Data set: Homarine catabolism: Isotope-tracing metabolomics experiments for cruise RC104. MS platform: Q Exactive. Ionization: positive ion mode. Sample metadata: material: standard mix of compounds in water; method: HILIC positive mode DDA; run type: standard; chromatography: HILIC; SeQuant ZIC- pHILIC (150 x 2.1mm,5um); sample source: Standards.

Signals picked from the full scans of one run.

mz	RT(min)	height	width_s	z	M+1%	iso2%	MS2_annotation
110.035	6.93	7.3e4	29	-	-	-
161.096	6.93	6.0e4	21	-	-	-
112.095	6.93	4.1e4	12	-	-	-
329.279	6.93	3.6e4	8	-	-	-
137.461	6.93	3.0e4	12	-	-	-
98.985	6.93	2.9e4	9	-	-	-
137.046	6.98	2.3e7	26	1	6	-
159.028	6.98	8.4e5	26	-	-	-
138.043	6.98	3.3e5	23	1	5	-
295.066	6.98	1.7e5	16	1	9	-
181.010	6.98	7.1e4	23	-	-	-
183.101	6.98	4.9e4	26	-	-	-
200.054	6.98	3.7e4	19	-	-	-
225.146	6.98	3.6e4	21	-	-	-
144.066	6.98	3.0e4	20	-	-	-
154.072	6.98	2.8e4	23	-	-	-
182.104	7.00	3.0e6	26	1	8	-
119.035	7.00	6.6e4	23	-	-	-
198.098	7.00	5.1e4	27	-	-	-
195.099	7.00	4.9e4	26	-	-	-
136.632	7.00	2.8e4	26	-	-	-
240.109	7.03	3.6e4	30	-	-	-
175.002	7.05	1.2e5	28	-	-	-
62.982	7.09	6.1e4	102	-	-	-
144.927	7.11	6.1e4	65	-	-	-
128.954	7.15	2.6e5	71	-	-	-
141.051	7.20	8.9e4	31	-	-	-
89.108	7.31	9.8e4	54	-	-	-
87.092	7.33	5.2e5	75	-	-	-
112.051	7.42	2.7e7	9	-	-	-
76.076	7.42	1.0e7	11	1	3	-
134.032	7.42	4.4e5	9	-	-	-
151.144	7.42	1.9e5	12	1	10	-
86.097	7.42	1.4e5	13	-	-	-
163.133	7.42	9.6e4	5	-	-	-
77.073	7.42	4.5e4	18	-	-	-
170.104	7.46	8.0e4	28	-	-	-
156.014	7.46	6.9e4	16	-	-	-
223.094	7.50	3.0e6	15	1	8	1
86.097	7.50	2.7e5	5	-	-	-
141.051	7.50	8.9e4	9	-	-	-
245.076	7.50	8.9e4	15	1	11	-
111.745	7.50	3.8e4	15	-	-	-
112.051	7.52	3.4e7	15	1	4	-
134.032	7.52	5.7e5	14	1	4	-
118.065	7.52	5.3e5	6	-	-	-
95.024	7.52	1.8e5	24	1	6	-
157.108	7.52	1.1e5	25	-	-	-
224.091	7.52	6.8e4	15	-	-	-
201.207	7.52	2.9e4	26	-	-	-	C10H25N4+
94.040	7.54	1.1e5	20	-	-	-
244.111	7.54	1.0e5	20	1	16	-
124.041	7.54	8.9e4	17	-	-	-
113.048	7.56	3.9e5	18	1	4	-
150.006	7.56	5.6e4	21	-	-	-
112.029	7.56	3.3e4	10	-	-	-
132.102	7.58	1.7e6	19	1	7	-
112.114	7.58	8.0e4	4	-	-	-
111.989	7.58	7.3e4	9	-	-	-
86.097	7.60	3.3e5	13	1	8	-
236.124	7.60	2.9e4	22	-	-	-
111.988	7.63	6.7e4	19	-	-	-
119.083	7.63	4.2e4	10	-	-	-
235.090	7.63	3.4e4	18	-	-	-
141.051	7.67	1.2e5	10	-	-	-
86.084	7.67	3.8e4	79	-	-	-
84.058	7.69	2.8e4	42	-	-	-
331.063	7.73	1.9e5	21	1	14	-
194.084	7.73	1.8e5	90	-	-	-
374.023	7.73	6.6e4	24	-	-	-
119.083	7.76	9.3e4	8	-	-	-
118.418	7.78	3.2e4	18	-	-	-
330.059	7.82	1.8e6	21	-	-	-
189.207	7.82	7.5e4	117	1	16	-
352.041	7.82	3.3e4	22	-	-	-
331.057	7.82	2.8e4	23	-	-	-
119.083	7.84	2.2e5	5	-	-	-
89.108	7.84	1.2e5	443	-	-	-
117.755	7.84	6.2e4	27	-	-	-
118.111	7.84	4.4e4	5	-	-	-
162.984	7.84	3.5e4	312	-	-	-
379.147	7.84	3.4e4	16	-	-	-
204.123	7.86	5.7e4	20	-	-	-
162.014	7.88	3.7e4	18	-	-	-
118.086	7.90	5.7e7	18	1	6	-
119.083	7.90	2.0e5	12	-	-	-
176.139	7.90	1.9e5	19	-	-	-	C7H18N3O2+
60.064	7.90	6.9e4	35	-	-	-
76.040	7.90	5.5e4	20	-	-	-
102.128	7.92	8.8e4	36	-	-	-
82.014	7.92	3.6e4	31	-	-	-
181.031	7.92	3.2e4	23	-	-	-
118.153	7.95	8.8e4	7	-	-	-
201.207	7.95	3.1e4	84	-	-	-	C10H25N4+
118.019	7.97	1.2e5	7	-	-	-
94.546	7.97	3.1e4	33	-	-	-
84.058	7.97	2.9e4	32	-	-	-
312.068	8.00	3.5e4	20	-	-	-
290.086	8.02	6.7e5	22	1	12	-
118.065	8.02	4.8e5	5	-	-	-
269.101	8.02	9.4e4	20	-	-	-
174.039	8.02	3.3e4	22	-	-	-
60.058	8.02	2.8e4	33	-	-	-
268.104	8.04	4.9e6	21	1	11	1
313.162	8.04	2.4e5	20	-	-	-
306.060	8.04	1.6e5	26	-	-	-
231.097	8.04	6.1e4	37	-	-	-
152.057	8.06	1.3e7	22	1	6	-	C5H6N5O+
135.030	8.06	2.7e5	22	1	9	-
326.157	8.06	1.5e5	21	1	14	-
110.035	8.06	8.9e4	20	-	-	-
372.126	8.06	3.4e4	21	-	-	-
207.009	8.06	3.4e4	27	-	-	-
557.183	8.06	3.4e4	15	-	-	-
190.107	8.08	2.1e5	180	1	12	-	C8H16NO4+
153.054	8.08	2.0e5	21	1	8	-
194.085	8.08	1.8e5	135	1	12	7
170.970	8.08	1.1e5	19	-	-	-
153.041	8.08	9.3e4	20	-	-	-
185.027	8.08	9.2e4	24	-	-	-
186.061	8.10	1.4e5	21	1	11	13
356.204	8.10	6.5e4	21	-	-	-
105.074	8.10	4.9e4	170	-	-	-
271.033	8.10	4.7e4	9	-	-	-
314.165	8.10	3.5e4	16	-	-	-
293.015	8.10	3.3e4	14	-	-	-
298.167	8.10	3.1e4	12	-	-	-
154.044	8.12	5.1e4	149	-	-	-
227.088	8.12	4.6e4	19	-	-	-
231.028	8.15	5.7e4	21	1	14	-
124.039	8.19	2.0e5	37	-	-	-
127.073	8.19	5.6e4	96	-	-	-
119.061	8.19	5.1e4	38	-	-	-
113.046	8.19	4.1e4	31	-	-	-
338.082	8.28	2.9e4	27	-	-	-
294.118	8.36	1.7e6	32	1	12	2	N-Acetylmuramic Acid, C11H19NO8 [M+H]+
276.108	8.36	1.3e6	32	1	12	1
316.100	8.36	1.7e5	39	-	-	-	N-Acetylmuramic Acid, C11H19NO8 [M+Na]+
339.176	8.38	8.8e5	28	1	14	-	C13H27N2O8+
352.171	8.38	1.0e5	28	1	12	-
96.045	8.40	1.2e5	57	1	7	-
357.114	8.40	2.8e4	16	-	-	-
105.070	8.47	7.9e4	22	-	-	-
82.014	8.51	4.1e4	22	-	-	-
94.546	8.51	3.7e4	28	-	-	-
113.048	8.63	5.9e4	18	-	-	-
282.048	8.63	4.3e4	17	-	-	-
126.055	8.63	3.9e4	56	-	-	-	C6H8NO2+
112.051	8.65	5.7e6	19	1	4	-
244.093	8.65	3.2e6	19	1	9	1
138.055	8.65	5.4e5	62	1	7	-
222.097	8.65	5.3e5	37	1	9	-	C8H16NO6+
487.178	8.65	3.8e5	13	1	16	3
186.076	8.65	3.4e5	42	1	8	-	C8H12NO4+
144.065	8.65	1.0e5	63	1	12	-
288.056	8.65	3.5e4	17	-	-	-
94.040	8.65	3.1e4	17	-	-	-
266.075	8.68	3.2e5	19	1	11	-
302.146	8.68	1.3e5	19	1	12	-
348.115	8.68	4.9e4	15	-	-	-
245.090	8.68	3.7e4	18	-	-	-
204.087	8.70	9.0e5	41	1	9	-	C8H14NO5+
267.155	8.70	3.2e5	41	1	10	-
168.065	8.70	4.4e4	55	-	-	-	C8H10NO3+
94.546	8.70	4.3e4	16	-	-	-
82.014	8.77	6.0e4	15	-	-	-
395.142	8.77	5.5e4	15	1	16	-
198.118	8.79	5.9e4	19	-	-	-
183.160	8.79	2.8e4	107	-	-	-
153.054	8.81	1.8e5	17	-	-	-
135.030	8.81	1.1e5	19	-	-	-
110.035	8.81	4.8e4	17	-	-	-
94.546	8.83	4.2e4	15	-	-	-
256.079	8.83	4.1e4	16	-	-	-
183.063	8.83	3.7e4	13	-	-	-
167.068	8.83	3.5e4	31	-	-	-
240.157	8.83	3.1e4	15	-	-	-
152.057	8.85	1.1e7	20	1	5	-	C5H6N5O+
197.115	8.85	8.0e5	19	-	-	-
174.039	8.85	3.4e5	18	1	5	-
190.013	8.85	6.3e4	16	-	-	-
153.041	8.85	5.5e4	20	-	-	-
182.079	8.88	5.6e4	17	-	-	-
210.110	8.88	4.6e4	19	-	-	-
151.958	8.90	3.2e4	6	-	-	-
275.091	8.95	3.1e4	86	-	-	-
120.972	9.04	8.5e4	122	-	-	-
186.944	9.04	5.6e4	80	-	-	-
127.073	9.11	5.0e4	93	-	-	-
122.081	9.13	8.1e4	18	-	-	-
94.546	9.15	4.3e4	28	-	-	-
243.026	9.26	4.1e4	15	-	-	-
162.019	9.29	1.2e5	17	-	-	-
184.001	9.29	3.3e4	18	-	-	-
140.038	9.31	2.0e6	15	1	3	4
185.095	9.31	1.2e5	17	1	8	-
244.060	9.31	9.7e4	18	-	-	-
200.980	9.36	2.8e4	15	-	-	-
82.014	9.38	8.2e4	29	-	-	-
261.039	9.38	7.7e4	15	-	-	-
